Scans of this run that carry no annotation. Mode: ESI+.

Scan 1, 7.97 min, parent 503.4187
strong (>30%): 343.1263
medium (5-30%): 443.1335 344.1188
weak (<5%): 459.2068 444.1824 441.0953 435.1024 345.1324 327.1404 325.1733 282.1635

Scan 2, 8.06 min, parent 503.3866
strong (>30%): 459.2070 343.1039
medium (5-30%): 461.2693 460.1979 458.1145 443.1586 345.1003 344.0869 299.1828
weak (<5%): 485.3361 444.1667 427.2424 425.1559 359.0697 329.1903 327.1199 325.1508 285.1157

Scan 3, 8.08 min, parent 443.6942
strong (>30%): 401.1905 399.2229
medium (5-30%): 400.1696 327.1110 283.1516
weak (<5%): 325.1339 284.0740 281.2355

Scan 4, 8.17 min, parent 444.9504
strong (>30%): 401.2326
medium (5-30%): 402.1838 400.2016 399.1754 327.1511 283.1480
weak (<5%): 403.2152 329.2440 326.1800 325.1265 284.1378 282.2493 281.1941

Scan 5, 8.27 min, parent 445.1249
strong (>30%): 401.1810 399.1737 327.1278
medium (5-30%): 403.2040 402.1711 400.1607 328.1244 283.1681
weak (<5%): 425.2832 383.1580 329.2591 329.1188 325.0872 299.1206 284.1516 282.1697 281.1632

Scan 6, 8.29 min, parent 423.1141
strong (>30%): 305.1318 303.1025 259.1099
medium (5-30%): 405.2025 403.1688 381.1507 323.1575 307.1437 306.1885 304.1428 287.1793 261.1358 260.1574
weak (<5%): 377.0703 375.1377 288.1611 257.2339 210.9949

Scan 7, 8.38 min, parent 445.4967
strong (>30%): 403.2084
medium (5-30%): 402.2092 401.2489 327.1461 285.1704
weak (<5%): 400.1295 329.2170 283.1023

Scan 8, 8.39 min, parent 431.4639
strong (>30%): 413.1676 287.1105
medium (5-30%): 414.1558 305.1356 288.1401 269.1555 241.1124 199.0912 161.1402
weak (<5%): 415.1201 395.1813 385.1695 367.1824 285.1700 242.1025 223.1454 207.1000 167.0524

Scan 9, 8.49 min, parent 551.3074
strong (>30%): 433.1642 415.1828
medium (5-30%): 533.1102 451.1276 434.1488 416.2043 397.1454 289.1203 271.1149 225.1406
weak (<5%): 515.1931 432.6587 432.2078 407.1074 363.2221 307.1082 281.0566 201.0986

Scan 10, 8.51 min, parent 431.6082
strong (>30%): 413.1528 287.1329
medium (5-30%): 414.1467 385.1090 367.1147 305.1470 288.1274 269.1611 241.1323 199.0757 161.0808
weak (<5%): 415.1747 386.1599 303.0932 245.1165 243.1178 223.1671 157.1339

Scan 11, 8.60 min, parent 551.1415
strong (>30%): 433.1690 415.1609
medium (5-30%): 533.1083 487.2764 434.1547 431.1917 417.1799 416.1863 397.2043 363.1782 307.1171 289.1156 271.1378 225.1025
weak (<5%): 451.1348 432.8344 335.1166 290.1802

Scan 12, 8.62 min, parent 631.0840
strong (>30%): 614.1643 613.1764 469.1777 453.1436 443.2259 425.2277
medium (5-30%): 587.1875 571.1956 569.1643 471.1250 470.1445 444.2001 441.2269 427.2297 426.2341 409.1915 377.1113 283.1403

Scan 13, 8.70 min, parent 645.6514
strong (>30%): 509.2858
medium (5-30%): 511.2554 510.2444 353.2322

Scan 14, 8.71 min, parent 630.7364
strong (>30%): 469.1445 441.1826
medium (5-30%): 613.1986 586.2073 585.1788 569.1745 487.1905 471.1518 470.1028 443.2095 442.2017 426.2798 425.1715 325.1057 281.1606
weak (<5%): 614.1885 453.0845 282.1857

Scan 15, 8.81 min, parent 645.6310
strong (>30%): 510.2414 509.2653
medium (5-30%): 485.0903 471.1501 469.1473 457.1284 353.1978
weak (<5%): 628.0353 627.0834 603.0865 602.1224 601.1331 511.2462 508.3628 501.0971 458.2136 453.1446 441.1116

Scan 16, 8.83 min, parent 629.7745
strong (>30%): 585.1860 469.1334 441.1932
medium (5-30%): 586.1832 569.1219 470.1470 443.2527 442.2056 426.1713 425.1611 343.1337 325.0858 282.0981 281.1152
weak (<5%): 587.2211 504.1868 503.1468 471.2194

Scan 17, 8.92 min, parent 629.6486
strong (>30%): 585.1476 469.1174 441.2025 281.1445
medium (5-30%): 586.1576 569.2043 503.1707 471.1305 470.1550 453.2302 443.2306 442.1744 426.1914 425.1934 282.1417
weak (<5%): 587.2010 485.1451 343.1280

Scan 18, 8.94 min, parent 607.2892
strong (>30%): 589.0716 447.1252 429.1426 303.1323 257.1500
medium (5-30%): 590.1577 448.1508 445.2455 430.1623 428.1363 419.1980 411.1473 321.1300 304.0740 285.1332 259.1035 258.1277 181.0931

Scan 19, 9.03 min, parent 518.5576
strong (>30%): 500.2628 184.0353
medium (5-30%): 501.2423
weak (<5%): 502.2147 476.2206 185.0162

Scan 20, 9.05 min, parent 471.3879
strong (>30%): 427.1801 327.1559
medium (5-30%): 429.1882 428.1930 328.1264 325.1031 283.1364 281.1544
weak (<5%): 455.2048 453.2227 326.1533 284.1470 282.1586

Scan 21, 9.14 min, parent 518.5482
strong (>30%): 500.2563 475.1202 184.0393
medium (5-30%): 502.2144 501.2115 476.1164 472.9980 472.1143 458.0978 457.1110 359.1001 358.1489 357.1165 316.0460 315.0167 287.0753 185.0487
weak (<5%): 415.1043

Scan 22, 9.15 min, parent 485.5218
strong (>30%): 441.2019
medium (5-30%): 443.2157 442.1938 281.1391
weak (<5%): 425.2925 326.1111 325.1236 283.1454 282.1584

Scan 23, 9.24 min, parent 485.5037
strong (>30%): 443.1917 442.2114 441.2162
medium (5-30%): 327.1707 325.1081 281.1519
weak (<5%): 467.2488 466.2510 465.3433 427.1384 425.3098 381.1650 351.1825 343.1063 326.1323 283.2219 282.1663 182.9800

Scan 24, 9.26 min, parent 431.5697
strong (>30%): 413.1440 287.1334
medium (5-30%): 414.1782 412.1641 385.1706 305.1375 289.1601 288.1602 269.0866 257.0993 241.0828 199.0895 167.0329 161.0873
weak (<5%): 367.1451 306.1048 271.0824 181.0474

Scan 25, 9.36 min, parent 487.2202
strong (>30%): 444.2043 443.2058 327.1434
medium (5-30%): 445.2144 442.2365 441.2422 427.2005 328.1450 325.1402 283.1656
weak (<5%): 428.2726 383.3222 329.0681 326.1823 284.1359 282.1436 281.1162

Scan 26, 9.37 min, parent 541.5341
strong (>30%): 499.1982 497.2078
medium (5-30%): 525.2386 522.4303 498.2820 425.1781 399.1260 327.0997 325.1156 281.1376 239.0415
weak (<5%): 523.2113 385.2271 326.0875 305.1858 304.1057 303.0241 297.1461

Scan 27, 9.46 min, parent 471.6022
strong (>30%): 167.0016
medium (5-30%): 429.2072 428.1806 427.2107 327.1265 283.1420 167.9893
weak (<5%): 453.4384 452.2411 438.1823 377.1455 363.8354 357.1161 329.1274 328.2168 306.1440 299.1262 287.1892

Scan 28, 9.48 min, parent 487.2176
strong (>30%): 444.2053 443.1830 441.1930 327.1464
medium (5-30%): 445.2654 442.2019 427.2545 328.1448 283.1350
weak (<5%): 469.0216 468.1700 370.1913 345.2545 343.1696 326.1353 325.0920 281.1678 182.9882

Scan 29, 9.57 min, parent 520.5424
strong (>30%): 502.2945 184.0363
medium (5-30%): 503.3076 185.0233
weak (<5%): 504.4111 504.2001 475.2094 415.3655

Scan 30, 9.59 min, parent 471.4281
strong (>30%): 452.2498 427.1683 327.0873 325.0773 167.0321
medium (5-30%): 455.3454 454.1612 453.2112 438.2339 429.3333 428.1952 409.1140 406.2100 329.1075 328.0968 289.1699 285.1187 281.1041

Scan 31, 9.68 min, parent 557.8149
strong (>30%): 540.3588 539.4328 522.3743 521.4178
medium (5-30%): 511.4079 503.4045 473.3255 445.2923 433.2615 429.3613 423.2892 415.3551 409.3250 401.4072 387.2893 371.2229 279.3148 209.0931

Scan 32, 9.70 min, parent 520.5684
strong (>30%): 503.2902 502.3003 184.0533
medium (5-30%): 504.2197 432.2110
weak (<5%): 504.3867 491.0893 476.1625 437.3233 434.2177 433.2681 419.2973 416.3754 415.2197 406.1471 341.2639 281.2047 251.1822

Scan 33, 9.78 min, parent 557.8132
strong (>30%): 371.2239
medium (5-30%): 539.3649 522.4118 521.3961 515.2379 445.2147 441.2017 415.1904
weak (<5%): 541.5005 540.4142 540.1493 513.2422 503.3798 401.3629 399.3880 383.3000 369.2556 285.1617

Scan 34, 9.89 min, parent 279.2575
strong (>30%): 261.1835 243.1700 209.1128 195.1003 173.1371 159.1320 137.0991 123.1462 109.1380
medium (5-30%): 223.1587 191.1428 177.1110 163.0985 161.1189 151.1385 149.1136 147.1050 135.1724

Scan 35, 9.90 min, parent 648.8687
strong (>30%): 629.1880 612.2818 611.2760 353.0996 351.1021 335.1197
medium (5-30%): 631.2538 630.9573 630.1388 628.5420 615.1974 605.1870 604.0105 489.1842 431.1379 429.2218 352.1404 333.0854

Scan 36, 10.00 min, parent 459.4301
strong (>30%): 315.1615 271.1729 167.0091
medium (5-30%): 442.3564 441.2267 439.2648 417.1201 415.2182 333.0590 317.1695 316.1397 305.1253 168.0536
weak (<5%): 440.1152 418.1083 343.1558 273.0952 272.1140

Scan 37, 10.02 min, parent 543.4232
strong (>30%): 524.3385 427.1844 239.0546
medium (5-30%): 527.2070 526.2228 525.3961 524.8843 501.1087 500.2303 499.1937 481.1714 446.0691 431.1082 428.3273 428.1538 425.1995 240.1265 239.9188

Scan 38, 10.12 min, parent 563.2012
strong (>30%): 520.1937 519.2301
medium (5-30%): 501.2209
weak (<5%): 531.2632 530.2391 529.2350 522.1787 521.3042 521.0818 503.1863 379.2138 373.2734 327.1276 311.2606 283.2558 283.0845 279.1546 259.0303

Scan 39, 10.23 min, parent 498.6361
strong (>30%): 481.2750 480.3458
medium (5-30%): 482.3264 236.1451
weak (<5%): 479.3427 237.1323 144.1499

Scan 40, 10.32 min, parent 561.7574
strong (>30%): 543.4423 526.4530 525.4293 433.3777 431.3814
medium (5-30%): 544.4524 517.2250 463.3168 449.3184 446.3674 445.3727 435.3036 432.3886 427.4146 419.4173 417.3533 413.3584 293.2647

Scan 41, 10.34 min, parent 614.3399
strong (>30%): 334.1429
medium (5-30%): 597.3867 596.3143 594.3203 516.2056 515.2169 502.2047 501.2465 499.1928 487.2505 472.1901 336.1268 335.1344 316.1367
weak (<5%): 598.2913 595.2960 566.2551 485.2539

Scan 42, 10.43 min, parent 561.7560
strong (>30%): 543.4087 525.4561 519.2002 517.2069 431.3723
medium (5-30%): 544.3513 542.3455 526.4828 518.1869 449.3784 445.4203 443.3372 435.3604 433.4170 413.3020 325.0931 281.1009 259.1705

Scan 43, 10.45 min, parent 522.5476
strong (>30%): 504.3191
medium (5-30%): 505.3239 184.0643
weak (<5%): 506.3365 185.0316

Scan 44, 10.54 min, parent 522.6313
strong (>30%): 504.2991
medium (5-30%): 505.3263 503.2728 184.0623
weak (<5%): 506.3439 502.9350 502.2780 489.2080 478.4049 462.1031 435.1538 365.0808 351.0553 335.2422 305.1113 248.0406 185.0311 161.0350

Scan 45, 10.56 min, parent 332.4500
strong (>30%): 240.2534
medium (5-30%): 313.1859 272.1842 271.1507 241.2689
weak (<5%): 330.2587 329.3658 321.0846 296.2989 283.0764 275.2035 260.1168 254.1753 253.1655 243.0465 215.0956 189.1157 135.0651

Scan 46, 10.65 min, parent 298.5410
strong (>30%): 279.1924
medium (5-30%): 281.1003 280.1888 268.9904 261.1089 243.1382 238.1470 183.0298 181.0525 179.1469 174.1469 155.0844 139.0843 123.1641
weak (<5%): 169.1777 165.9277 144.9907 137.1466

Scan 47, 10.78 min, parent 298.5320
strong (>30%): 279.1180 183.1918
medium (5-30%): 296.0880 280.2284 279.2647 261.0921 253.1193 243.1637 239.0845 195.1781 185.8967 163.1460 127.1156
weak (<5%): 246.0219 228.2433 139.0216 135.0218 121.0636

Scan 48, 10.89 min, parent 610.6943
strong (>30%): 498.3640 480.3600
medium (5-30%): 500.3731 499.3271 481.3644
weak (<5%): 482.3857 236.2011

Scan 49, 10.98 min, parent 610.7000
strong (>30%): 498.3400 480.3121
medium (5-30%): 499.3318 481.3264
weak (<5%): 500.3619 482.3506 236.1202

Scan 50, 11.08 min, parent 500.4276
strong (>30%): 483.3232 482.3735 370.2624
medium (5-30%): 481.3622 236.1106
weak (<5%): 491.1468 485.2119 484.4913 484.2480 481.0451 441.2979 419.2515 373.2305 372.2014 371.2118 368.3230 221.0849 144.1623

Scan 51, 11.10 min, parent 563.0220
strong (>30%): 427.1755 259.0283
medium (5-30%): 546.2959 544.4257 543.4205 542.2093 521.2203 519.1216 428.1553 327.1241 260.0450
weak (<5%): 561.4769 554.1797 540.3170 498.8036 447.3149 387.2955 282.9705

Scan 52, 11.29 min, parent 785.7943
strong (>30%): 768.3324 767.3652 565.3100 337.2678 229.0818
medium (5-30%): 767.9974 767.0891 766.7333 749.1485 725.3110 583.1067 566.3077 564.5237 539.1584 521.1266 505.2522 471.1216 355.1488

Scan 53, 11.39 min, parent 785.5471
strong (>30%): 489.1844
medium (5-30%): 768.3228 767.3173 765.4958 764.4705 748.5196 747.4779 639.3488 599.3341 581.2811 565.2888 490.2030 487.1594 413.2330 395.2139 345.1874 337.2036 229.0739

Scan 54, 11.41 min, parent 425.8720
strong (>30%): 408.1917 407.2408 365.1976
medium (5-30%): 409.1811 406.2980 389.2058 383.2007 381.3355 380.1796 379.2440 378.3387 366.2107 355.2601 354.2437 337.1629 323.0941 283.1586 281.2087

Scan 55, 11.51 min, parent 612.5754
strong (>30%): 500.4111 482.4077
medium (5-30%): 501.3611 483.4185
weak (<5%): 595.4104 595.1177 594.1736 593.7618 593.2019 531.1911 502.2999 498.4296 484.3940 415.2121 236.1713 229.2203

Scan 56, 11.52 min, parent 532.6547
strong (>30%): 523.5950 522.2318 515.1732 514.2396 513.3628 513.1735 433.2188 432.1193 431.1041 430.1824 419.1161 418.1248 255.0925 229.0885 187.0381 169.0979
medium (5-30%): 470.7929 204.9555

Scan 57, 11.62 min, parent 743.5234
strong (>30%): 725.3211 565.2756 445.1818 337.2094 229.0806
medium (5-30%): 726.4507 726.1885 723.4145 625.2177 583.2661 566.3562 566.0609 523.2954 515.2496 497.1846 401.2185 336.3022 329.1803

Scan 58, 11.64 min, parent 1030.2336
strong (>30%): 969.5619 916.4255 915.4193 801.4034 617.2281 615.2821 501.1529 413.1770
medium (5-30%): 1011.5681 971.5718 970.5375 925.5592 855.4016 827.4036 803.4218 802.3581 616.2598 599.2423

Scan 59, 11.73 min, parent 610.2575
strong (>30%): 332.1080
medium (5-30%): 333.1108 331.1394 330.0605
weak (<5%): 334.1314 329.0989 328.0835 326.0169 314.0613 312.0809 310.0777 302.9946 289.1377 282.0982 263.9313 238.0158 236.0166 225.9850

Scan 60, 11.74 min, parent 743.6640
strong (>30%): 725.3071 724.3470 723.3969 698.3911 697.4064 463.2825 447.2163 445.2032 401.2144
medium (5-30%): 726.3196 601.4205 581.2847 555.3008 523.3295 448.2623 433.1871 403.1577 395.2027

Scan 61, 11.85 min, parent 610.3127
strong (>30%): 332.1012
medium (5-30%): 333.1244 330.0749
weak (<5%): 590.5641 574.4421 498.3148 387.1176 335.1075 331.1093 328.0715 326.0029 314.0431 312.0630 303.1017 288.0038 284.0895 227.0651 226.0150

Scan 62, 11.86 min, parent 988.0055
strong (>30%): 927.5020 759.3721 574.2346 573.2570
medium (5-30%): 929.5076 928.5125 884.5048 883.4677 828.3690 827.4086 760.3713 599.2265 413.2068
weak (<5%): 768.4058 767.4698 555.2891 414.1189 369.1671

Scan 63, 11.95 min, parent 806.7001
strong (>30%): 645.2634 545.2091 384.1557
medium (5-30%): 788.5240 647.2179 646.2570 573.1895 546.2504 385.1740 284.0632 266.0959
weak (<5%): 787.6212 787.1138 786.3812 402.1558 386.1807 383.2568 267.1290

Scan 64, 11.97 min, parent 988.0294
strong (>30%): 927.5472 759.4354 573.2582
medium (5-30%): 928.5215 883.5287 827.4346 760.3740 599.2388 574.2360 413.1875
weak (<5%): 984.6936 929.5181 884.5416 828.4631 767.4090 699.4098 575.2308 531.3224

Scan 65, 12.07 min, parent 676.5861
strong (>30%): 563.2561 549.2509 463.2334 350.1995 336.1281
medium (5-30%): 564.2641 550.2355 449.2443 368.1876 354.1862 351.2242 337.1418 232.1842 218.0801
weak (<5%): 657.1693 645.2529 501.3012 481.2693

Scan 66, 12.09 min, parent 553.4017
strong (>30%): 537.2969 536.3436 535.3615 494.1419 493.3178 457.1573 437.1843 325.1804
medium (5-30%): 534.3884 525.3710 518.2419 517.1973 507.3047 449.1823 438.2305 422.1993 414.2138 277.2917

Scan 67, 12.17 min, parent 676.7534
strong (>30%): 631.3619 563.2827 549.2030 481.1973 350.1851 336.1436
medium (5-30%): 659.3075 658.1530 657.1998 633.3337 598.2096 597.1705 564.2646 463.2501 354.1963 351.1199 337.1722 329.1194

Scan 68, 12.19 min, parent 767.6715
strong (>30%): 471.1702 427.2095 409.1916
medium (5-30%): 624.2821 623.2907 472.1203 428.2087 410.2068 327.1263 319.2525 309.1283 283.1841 265.1387
weak (<5%): 749.4131 473.1812 453.1560 328.1293 287.1127

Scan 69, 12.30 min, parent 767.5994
strong (>30%): 765.5069 749.3883
medium (5-30%): 750.3671 623.3735 606.3712 605.3297 599.3008 472.1477 471.1692 447.2677 427.2360 409.2167 343.1378
weak (<5%): 624.3266 600.3185 563.2661 428.1845 410.2000

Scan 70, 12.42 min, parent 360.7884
strong (>30%): 313.2682
medium (5-30%): 314.2643 267.2615 242.9339 241.0639 240.0798 239.1867
weak (<5%): 342.1890 341.2206 329.9907 316.2921 276.7108 261.8200 247.0418 242.0769 233.0943 137.1499 124.8724

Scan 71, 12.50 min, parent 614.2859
strong (>30%): 334.1262
medium (5-30%): 430.2513 335.1118 332.1425
weak (<5%): 597.1431 596.2711 592.3418 553.2225 503.2421 495.2130 431.2090 385.6969 359.0665 333.1682 330.1290 303.1490 223.9380 197.9427

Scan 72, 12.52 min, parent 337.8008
strong (>30%): 321.2434 238.9860 224.9764
medium (5-30%): 303.1790 295.0125 253.0020 240.9949 226.9910 226.0411 223.0537 212.9349 202.9779 200.9659 198.9712 188.9919 184.9751 174.9951 170.9665

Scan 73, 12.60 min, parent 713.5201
strong (>30%): 429.1310 363.1458 361.1465 345.1745 343.1514
medium (5-30%): 693.4420 651.3461 432.1246 431.1253 430.1228 413.1683 403.2035 391.2909 387.1410 364.1559 362.1406 346.1534 344.1565

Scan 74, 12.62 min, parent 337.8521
strong (>30%): 321.2082 319.2037 295.0283 265.1169 253.0109 239.0400 225.0392 222.9837 199.0019 195.0588 188.9384 171.0264 149.1651
medium (5-30%): 334.1198 333.1940 247.2197 213.0464 168.9320

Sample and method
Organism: Fungi
Mass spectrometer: amaZon X
Preparation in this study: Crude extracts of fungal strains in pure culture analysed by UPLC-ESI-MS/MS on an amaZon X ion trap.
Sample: material: crude extract of pure fungal culture; method: UPLC-ESI-MS/MS, amaZon X; setting: root endosphere isolate
Data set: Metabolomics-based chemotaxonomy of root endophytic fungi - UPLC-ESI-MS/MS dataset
